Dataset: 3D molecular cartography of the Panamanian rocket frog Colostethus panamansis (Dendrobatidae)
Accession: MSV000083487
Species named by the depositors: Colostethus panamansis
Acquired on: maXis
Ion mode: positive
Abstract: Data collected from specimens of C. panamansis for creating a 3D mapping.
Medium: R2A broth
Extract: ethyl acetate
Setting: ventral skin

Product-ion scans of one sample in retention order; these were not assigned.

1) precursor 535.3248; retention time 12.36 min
# Ion m/z	INTENSITY
282.278	1.00
281.292	0.16
299.306	0.14
283.281	0.12
310.307	0.04
300.308	0.04
254.246	0.03

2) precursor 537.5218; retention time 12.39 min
# Ion m/z	INTENSITY
282.279	1.00
283.280	0.16
299.307	0.14
281.295	0.12
535.338	0.06
300.308	0.05
254.246	0.04
284.285	0.03
310.307	0.02

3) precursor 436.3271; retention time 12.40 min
# Ion m/z	INTENSITY
109.079	1.00
390.234	0.87
362.305	0.68
149.134	0.52
139.110	0.43
434.252	0.42
208.098	0.41
416.251	0.39
295.149	0.38
192.979	0.38
205.010	0.37
289.180	0.37
390.202	0.37
146.096	0.36
223.140	0.34
344.152	0.34
158.978	0.34
237.106	0.34

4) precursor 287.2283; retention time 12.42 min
# Ion m/z	INTENSITY
225.160	1.00
165.130	0.47
207.145	0.42
168.102	0.40
164.107	0.34
109.068	0.32
285.221	0.28
121.065	0.27
189.138	0.26
269.226	0.26
189.162	0.22
95.082	0.21
135.115	0.20
163.134	0.20
107.090	0.20
285.334	0.19
160.094	0.19
175.144	0.18

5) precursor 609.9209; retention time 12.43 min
# Ion m/z	INTENSITY
355.073	1.00
299.069	0.22
239.095	0.21
356.071	0.21
175.134	0.20
357.066	0.18
371.107	0.13
313.200	0.13
359.029	0.12
203.127	0.12
223.066	0.11
375.076	0.11
225.036	0.09
285.009	0.09
176.142	0.08
206.133	0.08
266.997	0.08
420.989	0.08

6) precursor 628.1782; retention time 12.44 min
# Ion m/z	INTENSITY
355.069	1.00
299.061	0.63
223.063	0.49
285.009	0.44
225.043	0.35
356.070	0.32
359.027	0.29
300.061	0.18
371.101	0.17
303.020	0.16
357.068	0.15
167.056	0.13
281.050	0.10
373.083	0.09
224.064	0.09
266.998	0.09
286.010	0.09
360.030	0.08

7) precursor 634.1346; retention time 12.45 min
# Ion m/z	INTENSITY
358.065	1.00
357.069	0.97
301.058	0.77
223.063	0.62
356.071	0.54
224.061	0.48
225.056	0.47
300.060	0.43
361.026	0.42
299.065	0.41
359.068	0.40
285.011	0.35
287.007	0.32
374.094	0.32
355.064	0.29
227.041	0.27
267.997	0.24
226.042	0.23

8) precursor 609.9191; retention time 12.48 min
# Ion m/z	INTENSITY
355.069	1.00
233.178	0.91
123.046	0.57
175.130	0.51
176.136	0.51
311.150	0.46
239.093	0.45
299.062	0.44
186.125	0.41
292.219	0.37
117.103	0.36
311.200	0.36
319.223	0.34
285.004	0.33
255.147	0.33
324.148	0.32
435.242	0.32
282.283	0.31

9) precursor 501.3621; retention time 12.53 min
# Ion m/z	INTENSITY
227.021	1.00
195.106	0.85
437.221	0.60
499.372	0.53
111.081	0.43
237.114	0.41
123.045	0.39
178.170	0.39
401.219	0.38
364.188	0.37
238.153	0.36
327.341	0.36
405.323	0.36
213.107	0.36
272.246	0.35
439.351	0.35
255.130	0.34
386.246	0.34

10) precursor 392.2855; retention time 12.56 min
# Ion m/z	INTENSITY
280.168	1.00
336.234	0.82
376.263	0.42
362.247	0.41
337.233	0.39
320.198	0.34
281.172	0.34
335.222	0.22
367.213	0.14
377.290	0.14
293.176	0.13
321.203	0.12
360.264	0.12
149.023	0.10
158.093	0.09
161.104	0.09
364.239	0.08
278.149	0.08

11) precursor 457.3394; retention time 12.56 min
# Ion m/z	INTENSITY
267.112	1.00
209.080	0.98
382.210	0.78
251.123	0.75
98.079	0.72
121.086	0.72
454.401	0.71
412.324	0.69
239.090	0.65
186.089	0.64
123.039	0.63
307.141	0.63
455.204	0.61
149.134	0.60
283.116	0.59
140.071	0.58
165.107	0.58
323.151	0.57

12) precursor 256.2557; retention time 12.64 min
# Ion m/z	INTENSITY
212.127	1.00
210.114	0.69
155.070	0.33
200.113	0.23
214.230	0.20
102.088	0.20
153.119	0.19
187.101	0.19
130.121	0.18
182.121	0.18
171.068	0.18
127.077	0.17
116.106	0.17
156.063	0.16
211.888	0.15
198.083	0.14
135.112	0.14
144.146	0.14

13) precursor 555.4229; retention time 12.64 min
# Ion m/z	INTENSITY
136.061	1.00
487.372	0.29
204.126	0.20
299.062	0.16
107.087	0.12
352.324	0.11
470.346	0.11
285.004	0.10
552.635	0.10
488.369	0.09
297.295	0.08
336.187	0.08
119.086	0.08
552.334	0.08
205.135	0.08
357.070	0.08
223.060	0.07
487.517	0.07

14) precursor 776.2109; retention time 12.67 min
# Ion m/z	INTENSITY
355.070	1.00
299.061	0.56
359.030	0.44
356.070	0.39
223.064	0.32
285.010	0.32
371.100	0.25
225.041	0.23
429.089	0.22
167.056	0.21
300.060	0.20
373.088	0.18
360.028	0.17
281.052	0.16
297.077	0.16
357.066	0.15
301.056	0.11
415.036	0.09

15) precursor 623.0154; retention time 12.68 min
# Ion m/z	INTENSITY
540.008	1.00
558.015	0.50
477.992	0.47
475.989	0.30
393.966	0.25
289.947	0.18
455.994	0.17
413.977	0.14
395.965	0.11
331.950	0.11
351.953	0.11
415.968	0.10
541.008	0.09
289.999	0.08
209.077	0.08
562.535	0.07
125.994	0.07
435.976	0.07

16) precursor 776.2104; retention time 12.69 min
# Ion m/z	INTENSITY
355.069	1.00
299.062	0.53
359.026	0.38
356.072	0.33
429.083	0.29
371.100	0.26
223.063	0.23
360.027	0.19
357.064	0.19
285.008	0.17
372.098	0.17
167.054	0.17
286.012	0.16
303.026	0.15
281.051	0.14
373.077	0.13
415.031	0.11
225.043	0.11

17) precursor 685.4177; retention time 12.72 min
# Ion m/z	INTENSITY
496.256	1.00
553.332	0.86
497.285	0.84
608.392	0.81
223.063	0.60
229.053	0.59
217.043	0.57
216.135	0.56
552.343	0.52
149.015	0.51
666.486	0.51
194.090	0.49
645.279	0.48
383.162	0.48
609.397	0.48
551.314	0.48
559.509	0.48
218.177	0.47

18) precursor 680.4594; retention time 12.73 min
# Ion m/z	INTENSITY
551.326	1.00
607.391	0.99
495.266	0.93
663.456	0.42
496.269	0.37
608.393	0.32
439.204	0.30
552.336	0.27
664.454	0.23
609.394	0.07
553.336	0.06
383.143	0.04
610.396	0.04
195.095	0.04
677.430	0.04
495.212	0.04
440.205	0.03
420.295	0.03

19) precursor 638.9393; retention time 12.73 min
# Ion m/z	INTENSITY
175.135	1.00
637.364	0.90
322.171	0.73
211.091	0.72
233.172	0.68
117.093	0.66
505.338	0.66
153.055	0.60
155.101	0.55
292.200	0.53
367.176	0.53
594.587	0.53
293.129	0.51
191.124	0.48
135.100	0.47
315.195	0.46
294.177	0.45
573.554	0.45

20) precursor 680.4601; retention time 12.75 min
# Ion m/z	INTENSITY
495.264	1.00
551.327	0.85
607.393	0.63
663.453	0.43
552.331	0.27
608.402	0.27
496.265	0.21
664.465	0.21
439.199	0.15
497.268	0.12
553.344	0.08
609.382	0.05
678.411	0.04
665.455	0.04
617.332	0.04
677.433	0.04
363.184	0.04
678.518	0.03

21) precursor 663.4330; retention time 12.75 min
# Ion m/z	INTENSITY
495.265	1.00
551.336	0.39
439.204	0.28
607.393	0.25
552.333	0.24
496.260	0.23
383.142	0.15
608.391	0.15
661.474	0.13
609.397	0.12
553.329	0.08
535.279	0.08
497.269	0.08
440.207	0.07
606.483	0.06
308.182	0.06
109.099	0.06
475.294	0.05

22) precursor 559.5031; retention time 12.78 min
# Ion m/z	INTENSITY
175.154	1.00
137.065	0.86
228.018	0.74
209.078	0.72
229.050	0.71
218.130	0.70
152.124	0.66
267.125	0.66
382.046	0.66
219.138	0.63
138.068	0.57
235.100	0.56
253.104	0.53
164.994	0.53
177.093	0.53
223.164	0.53
185.062	0.52
201.118	0.51

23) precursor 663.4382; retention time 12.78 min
# Ion m/z	INTENSITY
495.267	1.00
551.328	0.63
496.270	0.50
439.205	0.47
552.335	0.22
663.443	0.22
377.318	0.13
383.148	0.12
646.953	0.11
607.399	0.10
608.411	0.10
343.170	0.10
605.500	0.09
661.446	0.09
277.140	0.09
153.069	0.08
501.391	0.08
334.198	0.08

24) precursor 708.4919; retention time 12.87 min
# Ion m/z	INTENSITY
358.067	1.00
357.068	0.68
356.068	0.58
362.028	0.52
301.059	0.43
167.055	0.38
551.339	0.33
361.026	0.29
288.011	0.29
432.082	0.29
355.069	0.28
359.071	0.26
607.394	0.26
299.066	0.25
431.090	0.25
360.027	0.23
495.271	0.23
227.032	0.23

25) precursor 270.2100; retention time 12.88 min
# Ion m/z	INTENSITY
225.159	1.00
168.101	0.37
226.156	0.20
140.107	0.19
207.149	0.15
167.119	0.13
224.130	0.08
98.063	0.08
169.101	0.06
141.107	0.04
169.088	0.04
140.083	0.03
109.102	0.03
180.136	0.03
148.086	0.03
130.038	0.03
170.055	0.03
126.093	0.03

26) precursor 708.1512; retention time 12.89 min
# Ion m/z	INTENSITY
357.067	1.00
356.072	0.82
358.068	0.71
299.062	0.68
225.052	0.66
361.024	0.65
223.063	0.64
362.028	0.57
359.067	0.53
301.055	0.51
355.070	0.51
360.029	0.48
287.008	0.47
300.068	0.40
285.011	0.40
302.059	0.36
359.030	0.34
373.097	0.33

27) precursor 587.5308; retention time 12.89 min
# Ion m/z	INTENSITY
585.542	1.00
123.041	0.87
239.028	0.50
218.103	0.47
585.481	0.47
554.376	0.46
161.094	0.45
221.219	0.45
355.179	0.45
154.097	0.44
255.117	0.42
527.391	0.41
553.323	0.38
309.303	0.38
519.297	0.37
256.087	0.37
584.981	0.37
285.105	0.37

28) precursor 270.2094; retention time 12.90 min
# Ion m/z	INTENSITY
225.158	1.00
168.102	0.49
140.107	0.25
167.117	0.24
226.160	0.13
98.062	0.11
207.147	0.11
126.092	0.07
112.072	0.04
141.108	0.04
179.122	0.04
210.110	0.03
141.091	0.03
230.143	0.03
167.071	0.03
208.153	0.03
227.143	0.02
99.067	0.02

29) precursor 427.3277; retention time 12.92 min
# Ion m/z	INTENSITY
427.334	1.00
425.288	0.17
193.077	0.13
298.164	0.12
369.163	0.10
237.113	0.09
382.244	0.08
279.155	0.08
253.148	0.07
116.056	0.06
397.272	0.06
171.010	0.06
111.121	0.06
121.101	0.06
425.233	0.06
107.083	0.06
183.059	0.06
244.118	0.06

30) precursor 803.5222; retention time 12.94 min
# Ion m/z	INTENSITY
413.265	1.00
414.270	0.24
301.140	0.12
415.268	0.04

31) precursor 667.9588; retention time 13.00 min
# Ion m/z	INTENSITY
117.090	1.00
215.141	0.62
233.175	0.62
118.095	0.46
309.229	0.45
622.034	0.40
255.154	0.37
291.208	0.35
620.416	0.35
551.216	0.31
280.129	0.30
395.151	0.30
371.238	0.29
429.118	0.29
175.134	0.29
259.172	0.28
311.159	0.28
495.311	0.28

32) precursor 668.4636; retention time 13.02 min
# Ion m/z	INTENSITY
117.093	1.00
175.134	0.90
291.218	0.50
413.262	0.44
279.157	0.42
176.137	0.41
294.217	0.34
279.128	0.31
593.296	0.31
125.060	0.30
665.421	0.30
233.162	0.29
665.277	0.29
255.157	0.28
219.132	0.28
309.122	0.27
281.139	0.27
519.427	0.27

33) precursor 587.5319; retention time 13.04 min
# Ion m/z	INTENSITY
265.112	1.00
585.531	0.94
301.149	0.85
267.162	0.74
263.140	0.73
121.063	0.71
153.048	0.66
217.133	0.66
253.101	0.66
279.165	0.66
231.100	0.62
357.179	0.60
110.106	0.58
207.212	0.58
585.005	0.57
585.420	0.55
111.081	0.55
137.133	0.54

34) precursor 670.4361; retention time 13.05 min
# Ion m/z	INTENSITY
179.065	1.00
123.041	0.95
495.289	0.86
668.485	0.85
233.171	0.81
282.282	0.77
615.582	0.75
467.244	0.74
333.204	0.71
186.120	0.63
237.073	0.63
469.228	0.63
303.057	0.61
150.067	0.60
232.094	0.59
280.216	0.57
667.301	0.57
196.109	0.57

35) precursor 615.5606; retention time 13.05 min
# Ion m/z	INTENSITY
559.510	1.00
560.526	0.74
613.491	0.49
231.069	0.45
612.401	0.44
333.196	0.42
157.140	0.36
261.126	0.36
213.109	0.35
526.234	0.35
371.187	0.34
289.028	0.34
119.010	0.34
445.142	0.33
418.018	0.32
612.929	0.30
133.086	0.29
355.158	0.29

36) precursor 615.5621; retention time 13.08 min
# Ion m/z	INTENSITY
559.523	1.00
560.521	0.42
613.559	0.32
612.500	0.26
215.114	0.23
345.242	0.23
240.127	0.23
149.094	0.23
301.168	0.22
177.158	0.21
548.335	0.21
140.914	0.20
209.073	0.20
234.229	0.19
167.993	0.19
341.138	0.19
561.427	0.19
165.997	0.18

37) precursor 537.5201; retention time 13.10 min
# Ion m/z	INTENSITY
282.279	1.00
299.303	0.24
283.280	0.20
281.289	0.10
310.306	0.08
535.329	0.05
300.309	0.05
461.275	0.05
205.093	0.04
254.242	0.04
295.144	0.04
333.132	0.04
283.023	0.03
235.166	0.03
309.323	0.03
299.078	0.03
153.087	0.03
195.102	0.03

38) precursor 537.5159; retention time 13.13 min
# Ion m/z	INTENSITY
282.278	1.00
299.306	0.21
283.282	0.19
281.295	0.19
300.312	0.07
285.052	0.05
327.330	0.05
283.247	0.04
281.256	0.04
191.064	0.04
256.281	0.03
179.108	0.03
445.399	0.03
409.236	0.03
534.428	0.03
254.263	0.03
413.245	0.03
420.158	0.03

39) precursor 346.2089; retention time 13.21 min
# Ion m/z	INTENSITY
264.141	1.00
265.143	0.12
123.041	0.08
197.112	0.07
172.092	0.06
191.101	0.05
239.130	0.05
229.087	0.05
331.164	0.05
289.175	0.04
344.296	0.04
280.173	0.04

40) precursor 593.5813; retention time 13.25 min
# Ion m/z	INTENSITY
310.309	1.00
327.333	0.39
311.313	0.32
309.327	0.22
593.578	0.09
140.901	0.07
175.039	0.07
328.326	0.06
209.954	0.06
123.082	0.06
285.127	0.05
477.215	0.05
334.168	0.05
125.021	0.05
377.333	0.05
312.322	0.05
210.045	0.05
159.115	0.05

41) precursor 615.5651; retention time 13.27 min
# Ion m/z	INTENSITY
559.517	1.00
613.558	0.60
560.514	0.44
299.063	0.42
291.229	0.34
357.325	0.30
177.114	0.26
225.088	0.25
135.079	0.25
339.187	0.25
196.061	0.24
613.312	0.24
153.042	0.24
273.059	0.24
441.233	0.23
301.068	0.22
575.426	0.22
169.083	0.22

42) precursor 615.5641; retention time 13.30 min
# Ion m/z	INTENSITY
559.519	1.00
181.084	0.20
613.518	0.17
257.109	0.14
133.019	0.13
195.098	0.13
285.072	0.13
560.527	0.13
209.080	0.13
519.292	0.12
494.302	0.12
467.261	0.12
330.161	0.12
441.311	0.12
135.083	0.11
139.071	0.11
232.993	0.11
339.139	0.11

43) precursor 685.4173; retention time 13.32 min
# Ion m/z	INTENSITY
227.200	1.00
665.447	0.42
497.257	0.38
228.203	0.36
559.514	0.34
227.034	0.32
267.118	0.30
150.108	0.28
235.097	0.28
553.336	0.28
292.140	0.26
386.269	0.26
256.064	0.26
545.304	0.25
433.278	0.25
504.611	0.24
226.046	0.24
193.062	0.23

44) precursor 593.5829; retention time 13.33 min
# Ion m/z	INTENSITY
310.311	1.00
311.316	0.30
327.339	0.20
309.324	0.18
328.340	0.08
123.041	0.05
193.077	0.04
343.178	0.04
282.279	0.04
313.124	0.04
343.127	0.04
328.377	0.04
339.207	0.04
541.505	0.04
327.307	0.04
376.313	0.04
109.099	0.03
223.092	0.03

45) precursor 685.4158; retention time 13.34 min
# Ion m/z	INTENSITY
552.334	1.00
251.127	0.84
227.201	0.77
223.062	0.69
179.070	0.61
303.115	0.61
609.389	0.58
102.064	0.54
403.196	0.52
366.920	0.48
496.262	0.48
359.023	0.48
167.054	0.47
496.296	0.47
497.289	0.47
682.285	0.47
181.076	0.46
225.105	0.46

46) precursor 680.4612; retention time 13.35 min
# Ion m/z	INTENSITY
551.330	1.00
495.266	0.89
607.390	0.67
663.455	0.40
496.272	0.28
552.335	0.28
439.198	0.25
608.391	0.22
664.450	0.17
383.138	0.16
677.453	0.07
227.212	0.06
553.332	0.06
497.265	0.06
665.454	0.05
507.246	0.04
619.475	0.04
617.582	0.04

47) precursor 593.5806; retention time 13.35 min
# Ion m/z	INTENSITY
310.311	1.00
327.334	0.24
309.327	0.21
311.317	0.20
227.203	0.06
308.203	0.05
226.180	0.05
532.481	0.05
232.993	0.04
283.278	0.04
328.334	0.04
109.111	0.04
295.113	0.04
425.194	0.04
330.225	0.04
305.023	0.03
123.104	0.03
170.092	0.03

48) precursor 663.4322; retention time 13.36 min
# Ion m/z	INTENSITY
495.267	1.00
551.331	0.81
439.211	0.36
552.323	0.31
607.388	0.28
496.271	0.23
608.390	0.22
383.142	0.10
663.442	0.10
384.142	0.10
227.129	0.09
258.170	0.08
551.390	0.08
289.213	0.08
137.139	0.07
600.438	0.07
197.074	0.07
209.118	0.07

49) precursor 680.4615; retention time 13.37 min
# Ion m/z	INTENSITY
551.327	1.00
495.265	0.86
607.389	0.67
663.451	0.36
552.327	0.34
496.265	0.30
608.394	0.26
664.457	0.25
439.203	0.19
497.274	0.05
609.405	0.05
665.456	0.05
553.339	0.05
383.140	0.04
440.209	0.03
619.501	0.02
677.408	0.02

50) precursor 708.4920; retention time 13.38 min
# Ion m/z	INTENSITY
551.329	1.00
607.385	0.99
495.264	0.96
663.449	0.76
608.390	0.28
664.456	0.27
552.333	0.20
705.504	0.19
553.335	0.19
439.196	0.12
351.186	0.11
440.212	0.10
496.274	0.09
197.076	0.09
275.193	0.08
385.176	0.08
497.293	0.08
641.924	0.07

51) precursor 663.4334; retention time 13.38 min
# Ion m/z	INTENSITY
495.265	1.00
551.323	0.45
552.335	0.33
607.390	0.31
439.202	0.29
496.266	0.25
608.407	0.11
440.200	0.07
661.446	0.06
553.321	0.05
123.044	0.05
549.241	0.04
497.277	0.04
215.136	0.04
207.095	0.04
148.119	0.04
547.502	0.03
145.021	0.03

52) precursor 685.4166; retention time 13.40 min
# Ion m/z	INTENSITY
553.336	1.00
552.333	0.83
496.269	0.82
609.398	0.69
497.268	0.64
664.466	0.50
665.459	0.49
495.265	0.48
608.388	0.36
440.206	0.31

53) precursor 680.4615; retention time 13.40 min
# Ion m/z	INTENSITY
495.265	1.00
551.326	0.98
607.391	0.78
663.455	0.44
552.331	0.33
608.393	0.29
496.267	0.27
439.206	0.22
664.453	0.19
440.206	0.06
553.333	0.06
497.271	0.06
609.395	0.05
383.141	0.04
619.504	0.02
363.171	0.02
665.447	0.02

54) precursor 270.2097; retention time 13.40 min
# Ion m/z	INTENSITY
225.160	1.00
168.102	0.28
207.149	0.25
140.107	0.18
226.146	0.17
179.118	0.10
167.118	0.09
98.061	0.09
167.069	0.07
141.109	0.06
126.092	0.05
168.074	0.04
227.157	0.04
169.083	0.04
206.121	0.03
166.127	0.03
224.125	0.03
99.063	0.03

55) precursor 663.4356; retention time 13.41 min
# Ion m/z	INTENSITY
495.261	1.00
551.327	0.56
496.270	0.27
439.203	0.25
607.389	0.23
552.331	0.14
383.140	0.11
608.395	0.10
440.205	0.09
497.266	0.05
553.329	0.03
609.393	0.03
363.176	0.02
610.391	0.02

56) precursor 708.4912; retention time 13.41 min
# Ion m/z	INTENSITY
495.267	1.00
551.327	0.94
607.392	0.89
552.330	0.45
663.457	0.41
608.394	0.29
664.456	0.25
496.267	0.22
439.212	0.11
440.205	0.10
497.270	0.09
553.335	0.07
342.996	0.06
609.406	0.05
665.462	0.05
95.053	0.05
554.330	0.05
103.132	0.04

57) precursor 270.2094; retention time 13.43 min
# Ion m/z	INTENSITY
225.160	1.00
168.101	0.32
207.147	0.20
226.148	0.15
167.115	0.14
126.092	0.13
140.107	0.10
169.089	0.09
179.119	0.04
98.060	0.03
227.150	0.03
167.081	0.03
98.074	0.03
146.902	0.02
139.111	0.02
123.095	0.02
226.245	0.02

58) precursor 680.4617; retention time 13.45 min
# Ion m/z	INTENSITY
551.327	1.00
495.265	0.94
607.390	0.66
552.332	0.32
496.268	0.32
663.453	0.30
608.390	0.24
439.201	0.23
664.456	0.16
553.330	0.09
609.397	0.06
440.209	0.06
497.272	0.06
383.136	0.04
665.462	0.04

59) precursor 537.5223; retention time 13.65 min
# Ion m/z	INTENSITY
282.278	1.00
281.293	0.24
283.280	0.23
299.301	0.09
237.105	0.04
278.178	0.04
126.097	0.04
102.136	0.03
169.044	0.03
519.434	0.03
180.077	0.03
253.059	0.03
284.278	0.03
301.103	0.03
254.257	0.03
319.265	0.03
287.026	0.03
255.243	0.03

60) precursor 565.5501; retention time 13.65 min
# Ion m/z	INTENSITY
282.275	1.00
310.309	0.82
311.315	0.33
327.338	0.28
283.278	0.21
299.297	0.15
309.327	0.12
281.293	0.11
328.330	0.11
209.122	0.10
279.202	0.09
224.138	0.09
237.108	0.09
504.380	0.08
335.268	0.08
218.108	0.08
284.284	0.08
319.184	0.07

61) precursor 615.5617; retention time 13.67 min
# Ion m/z	INTENSITY
559.518	1.00
123.040	0.24
560.509	0.21
311.161	0.20
303.197	0.18
305.172	0.18
309.163	0.18
403.402	0.17
386.218	0.17
117.957	0.16
315.068	0.16
491.364	0.16
165.085	0.16
612.471	0.16
266.173	0.16
207.164	0.15
253.252	0.15
556.536	0.15

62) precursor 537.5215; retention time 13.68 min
# Ion m/z	INTENSITY
282.280	1.00
299.306	0.16
281.298	0.13
283.281	0.12
300.321	0.04
179.106	0.04
279.113	0.04
308.302	0.04
535.359	0.04
183.061	0.04
310.307	0.04
284.284	0.04
254.242	0.04
535.496	0.04
105.073	0.03
309.333	0.03
271.106	0.03
279.152	0.03

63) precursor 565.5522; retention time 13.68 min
# Ion m/z	INTENSITY
310.313	1.00
282.279	0.95
299.304	0.18
283.282	0.18
311.305	0.15
327.337	0.14
281.293	0.11
309.327	0.08
123.117	0.08
190.058	0.07
371.125	0.07
263.153	0.06
562.444	0.06
238.167	0.06
563.290	0.06
439.243	0.06
200.073	0.06
388.210	0.06

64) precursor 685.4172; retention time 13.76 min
# Ion m/z	INTENSITY
239.095	1.00
359.030	0.47
225.045	0.36
357.068	0.27
167.061	0.24
429.085	0.23
355.071	0.23
356.070	0.23
430.092	0.21
343.029	0.20
342.992	0.19
341.025	0.19
360.029	0.18
285.010	0.18
496.269	0.18
299.064	0.17
138.907	0.16
226.050	0.16

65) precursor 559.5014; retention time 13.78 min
# Ion m/z	INTENSITY
557.487	1.00
263.101	0.27
525.374	0.27
497.366	0.26
488.392	0.26
121.102	0.25
367.179	0.24
383.210	0.24
445.004	0.24
361.157	0.23
417.190	0.22
173.088	0.21
208.098	0.21
237.106	0.21
303.098	0.20
235.121	0.20
200.075	0.19
265.148	0.19

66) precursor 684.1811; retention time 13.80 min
# Ion m/z	INTENSITY
359.028	1.00
239.093	0.67
355.069	0.62
167.057	0.62
429.084	0.52
361.023	0.31
225.044	0.30
299.061	0.29
221.086	0.28
431.083	0.28
344.975	0.26
430.098	0.23
240.097	0.21
419.000	0.20
551.320	0.19
360.018	0.19
295.100	0.17
226.042	0.16

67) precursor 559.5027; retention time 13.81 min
# Ion m/z	INTENSITY
299.193	1.00
289.104	0.33
557.486	0.31
300.198	0.30
99.090	0.27
145.101	0.25
193.089	0.25
354.228	0.25
542.417	0.25
197.118	0.24
525.382	0.24
525.417	0.23
357.072	0.21
205.080	0.21
555.499	0.21
420.349	0.21
229.069	0.21
497.362	0.21

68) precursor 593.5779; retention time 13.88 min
# Ion m/z	INTENSITY
310.308	1.00
327.332	0.37
311.314	0.33
309.321	0.25
328.338	0.14
310.267	0.10
282.271	0.08
296.291	0.08
534.254	0.07
525.264	0.06
130.990	0.06
256.827	0.06
329.203	0.06
223.121	0.06
299.201	0.06
477.205	0.06
287.118	0.06
555.455	0.05

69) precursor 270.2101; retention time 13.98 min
# Ion m/z	INTENSITY
225.158	1.00
168.100	0.44
207.147	0.37
167.118	0.33
226.144	0.31
226.162	0.25
169.089	0.22
140.107	0.19
98.061	0.14
167.068	0.14
208.147	0.11
163.111	0.09
179.114	0.08
230.141	0.08
227.148	0.08
106.083	0.08
107.083	0.08
141.053	0.08

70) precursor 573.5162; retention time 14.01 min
# Ion m/z	INTENSITY
515.480	1.00
507.265	0.82
571.442	0.75
251.032	0.70
275.047	0.63
457.321	0.60
213.003	0.58
178.094	0.57
287.058	0.56
147.002	0.53
520.386	0.51
331.224	0.49
509.270	0.49
191.126	0.48
553.995	0.48
252.026	0.44
293.173	0.44
309.137	0.44

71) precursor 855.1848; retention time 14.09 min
# Ion m/z	INTENSITY
356.073	1.00
355.071	0.85
285.010	0.84
359.032	0.80
301.058	0.67
362.027	0.67
225.040	0.65
357.071	0.57
216.920	0.56
373.094	0.56
299.059	0.54
851.529	0.49
360.028	0.45
226.948	0.44
167.056	0.42
239.092	0.41
431.079	0.40
303.009	0.37

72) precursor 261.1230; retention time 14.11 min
# Ion m/z	INTENSITY
124.113	1.00
148.086	0.76
107.079	0.74
177.097	0.69
95.087	0.68
119.072	0.58
202.149	0.52
203.117	0.50
123.097	0.48
237.116	0.46

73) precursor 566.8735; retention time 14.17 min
# Ion m/z	INTENSITY
226.951	1.00
158.964	0.47
282.277	0.34
310.309	0.28
227.960	0.09
311.317	0.09
299.309	0.07
309.340	0.06
283.280	0.05
159.968	0.05
327.340	0.04
362.916	0.04
294.977	0.03
328.345	0.02
446.928	0.02
236.163	0.02
294.938	0.02
312.310	0.02

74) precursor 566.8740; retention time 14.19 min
# Ion m/z	INTENSITY
226.950	1.00
158.963	0.58
310.309	0.15
282.279	0.14
311.312	0.06
227.952	0.04
281.291	0.03
309.326	0.03
299.307	0.03
362.933	0.02
294.930	0.02
283.283	0.02
